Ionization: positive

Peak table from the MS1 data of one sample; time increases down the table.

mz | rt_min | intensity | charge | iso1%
223.993 | 14.06 | 3.0e1 | - | -
141.958 | 14.06 | 2.4e1 | - | -
619.427 | 14.06 | 8.1e0 | - | -
140.994 | 14.07 | 4.7e1 | - | -
182.963 | 14.09 | 3.6e1 | - | -
478.440 | 14.09 | 9.7e0 | - | -
751.502 | 14.10 | 1.1e1 | - | -
111.969 | 14.11 | 7.1e0 | - | -
554.452 | 14.11 | 6.5e0 | - | -
186.978 | 14.11 | 4.7e1 | - | -
137.967 | 14.11 | 1.3e1 | - | -
110.019 | 14.12 | 2.9e1 | - | -
570.451 | 14.12 | 1.1e1 | - | -
526.422 | 14.12 | 1.0e1 | - | -
142.991 | 14.13 | 2.1e1 | - | -
337.279 | 14.13 | 1.7e1 | - | -
550.524 | 14.13 | 7.1e0 | - | -
178.987 | 14.13 | 6.2e0 | - | -
138.981 | 14.16 | 1.6e1 | - | -
101.510 | 14.17 | 1.5e1 | - | -
182.189 | 14.17 | 1.0e1 | - | -
335.154 | 14.18 | 4.8e1 | - | -
834.620 | 14.19 | 7.1e0 | - | -
115.965 | 14.20 | 3.0e1 | - | -
114.014 | 14.20 | 1.2e1 | - | -
408.358 | 14.21 | 1.1e1 | - | -
167.992 | 14.21 | 6.1e0 | - | -
144.985 | 14.21 | 2.0e1 | - | -
245.882 | 14.22 | 2.7e1 | - | -
618.618 | 14.22 | 6.1e0 | - | -
554.576 | 14.23 | 8.1e0 | - | -
243.885 | 14.24 | 4.7e1 | - | -
497.303 | 14.24 | 2.5e1 | - | -
142.998 | 14.24 | 1.6e1 | - | -
550.421 | 14.24 | 1.4e1 | - | -
712.470 | 14.25 | 1.5e1 | - | -
578.565 | 14.25 | 8.1e0 | - | -
927.228 | 14.26 | 7.1e0 | - | -
117.960 | 14.27 | 1.2e1 | - | -
608.607 | 14.27 | 9.1e0 | - | -
